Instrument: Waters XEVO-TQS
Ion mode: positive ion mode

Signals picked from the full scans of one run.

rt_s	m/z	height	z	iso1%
35	610.457	8.8e7	-	-
35	685.155	8.7e7	-	-
35	684.706	8.6e7	-	-
35	684.643	8.6e7	-	-
35	610.969	8.4e7	-	-
35	610.713	8.3e7	-	-
35	610.649	8.2e7	-	-
36	636.764	1.3e8	-	-
36	636.828	1.3e8	-	-
36	636.892	1.3e8	-	-
36	636.956	1.3e8	-	-
36	637.020	1.3e8	-	-
36	637.084	1.3e8	-	-
36	637.148	1.3e8	-	-
36	637.212	1.3e8	-	-
36	637.276	1.3e8	-	-
36	637.340	1.3e8	-	-
36	684.963	9.3e7	-	-
36	685.219	8.5e7	-	-
36	685.283	8.2e7	-	-
36	610.905	8.0e7	-	-
36	535.693	7.9e7	-	-
36	535.757	7.9e7	-	-
36	610.777	7.8e7	-	-
36	610.841	7.8e7	-	-
36	685.347	7.7e7	-	-
36	535.821	7.7e7	-	-
36	535.949	7.6e7	-	-
36	536.077	7.6e7	-	-
36	611.033	7.6e7	-	-
36	536.013	7.6e7	-	-
36	610.585	7.5e7	-	-
36	535.885	7.4e7	-	-
36	685.475	7.3e7	-	-
36	611.161	7.2e7	-	-
36	685.539	7.2e7	-	-
36	611.097	7.0e7	-	-
36	685.411	6.9e7	-	-
36	535.629	6.9e7	-	-
36	685.731	6.7e7	-	-
36	536.141	6.7e7	-	-
36	686.179	6.7e7	-	-
36	686.115	6.7e7	-	-
36	611.225	6.6e7	-	-
36	535.565	6.5e7	-	-
36	611.929	6.4e7	-	-
36	609.433	6.3e7	-	-
36	685.859	6.3e7	-	-
36	536.205	6.3e7	-	-
36	612.057	6.1e7	-	-
37	611.545	6.0e7	-	-
37	611.289	5.8e7	-	-
37	611.993	5.6e7	-	-
37	611.353	5.5e7	-	-
37	611.609	5.5e7	-	-
37	611.801	5.4e7	-	-
37	611.673	5.4e7	-	-
37	611.865	5.4e7	-	-
37	611.481	5.4e7	-	-
37	611.417	5.4e7	-	-
37	612.121	5.2e7	-	-
37	536.269	5.1e7	-	-
37	611.737	5.1e7	-	-
37	612.185	5.0e7	-	-
40	459.711	4.6e7	-	-
40	239.946	4.2e7	-	-
40	326.498	2.6e7	-	-
40	326.113	2.5e7	-	-
40	832.306	2.4e7	-	-
40	334.756	2.2e7	-	-
41	459.647	5.9e7	-	-
41	240.202	4.7e7	-	-
41	239.882	3.9e7	-	-
41	240.458	3.9e7	-	-
41	459.775	3.4e7	-	-
41	459.839	2.3e7	-	-
41	91.159	1.6e7	-	-
42	487.301	5.3e7	-	-
42	486.917	5.0e7	-	-
42	570.259	1.6e7	-	-
43	487.365	5.3e7	-	-
43	487.429	5.2e7	-	-
43	487.493	5.2e7	-	-
43	487.045	5.2e7	-	-
43	487.557	4.8e7	-	-
43	485.764	3.6e7	-	-
43	487.685	3.4e7	-	-
43	402.099	2.0e7	-	-
43	402.355	1.9e7	-	-
43	402.035	1.8e7	-	-
43	460.352	1.7e7	-	-
43	487.877	1.6e7	-	-
44	487.173	5.5e7	-	-
44	486.981	5.0e7	-	-
44	487.621	4.3e7	-	-
44	487.813	2.2e7	-	-
44	402.227	1.9e7	-	-
44	570.387	1.7e7	-	-
44	570.067	1.6e7	-	-
44	402.548	1.6e7	-	-
44	460.223	1.5e7	-	-
46	513.737	4.1e7	-	-
46	359.594	3.9e7	-	-
46	833.842	1.7e7	-	-
46	570.579	1.6e7	-	-
46	686.755	1.5e7	-	-
46	570.131	1.5e7	-	-
46	570.643	1.5e7	-	-
47	268.434	2.1e7	-	-
47	686.499	1.6e7	-	-
47	687.075	1.5e7	-	-
48	570.515	1.7e7	-	-
48	460.031	1.6e7	-	-
49	402.419	1.9e7	-	-
49	401.907	1.6e7	-	-
52	402.483	1.8e7	-	-
52	334.820	1.7e7	-	-
53	91.031	1.7e7	-	-
53	686.947	1.6e7	-	-
53	760.811	1.5e7	-	-
53	91.287	1.5e7	-	-
53	90.775	1.4e7	-	-
54	239.754	2.5e7	-	-
54	402.291	1.9e7	-	-
54	683.362	1.8e7	-	-
54	402.163	1.8e7	-	-
54	91.095	1.7e7	-	-
54	570.323	1.7e7	-	-
54	401.971	1.7e7	-	-
54	460.480	1.5e7	-	-
54	402.611	1.4e7	-	-
55	362.666	3.8e7	-	-
55	239.818	3.2e7	-	-
55	833.650	1.7e7	-	-
55	268.562	1.6e7	-	-
55	686.883	1.5e7	-	-
55	536.269	1.4e7	-	-
56	570.451	1.5e7	-	-
58	686.563	1.6e7	-	-
58	139.625	1.5e7	-	-
62	305.692	2.0e7	-	-
62	686.819	1.5e7	-	-
65	760.875	1.5e7	-	-
66	833.714	1.6e7	-	-
67	686.627	1.5e7	-	-
68	833.394	1.7e7	-	-
68	362.794	1.6e7	-	-
69	240.586	2.4e7	-	-
69	686.371	2.0e7	-	-
76	686.691	1.4e7	-	-
84	90.967	1.6e7	-	-
85	686.435	1.8e7	-	-
85	833.970	1.5e7	-	-
86	457.727	4.5e7	-	-
86	362.730	2.4e7	-	-
86	834.034	1.6e7	-	-
87	331.555	2.4e7	-	-
87	760.939	1.6e7	-	-
87	90.839	1.5e7	-	-
87	760.491	1.4e7	-	-
89	303.644	5.3e7	-	-
89	833.586	1.6e7	-	-
89	334.884	1.5e7	-	-
90	335.140	1.6e7	-	-
96	832.946	1.9e7	-	-
97	834.098	1.5e7	-	-
102	268.498	1.8e7	-	-
104	387.760	1.5e7	-	-
104	834.162	1.5e7	-	-
105	334.884	1.4e7	-	-
111	305.756	1.6e7	-	-
117	687.139	1.4e7	-	-
120	335.332	1.5e7	-	-
134	833.906	1.6e7	-	-
192	139.625	1.7e7	-	-
210	139.881	2.1e7	-	-
210	140.265	1.6e7	-	-
212	181.239	1.9e7	-	-
212	181.303	1.6e7	-	-
216	181.047	2.3e7	-	-
216	180.983	2.2e7	-	-
218	140.073	2.2e7	-	-
218	139.945	2.1e7	-	-
218	140.201	2.1e7	-	-
220	139.689	1.8e7	-	-
224	139.817	2.0e7	-	-
226	140.009	2.2e7	-	-
228	164.914	1.4e7	-	-
230	165.106	1.4e7	-	-
231	180.919	2.3e7	-	-
231	180.855	2.0e7	-	-
231	180.663	1.7e7	-	-
232	180.791	2.3e7	-	-
232	139.753	1.9e7	-	-
232	180.727	1.9e7	-	-
235	140.137	2.2e7	-	-
235	181.111	2.1e7	-	-
241	269.970	2.2e7	-	-
242	180.599	1.5e7	-	-
247	269.778	2.0e7	-	-
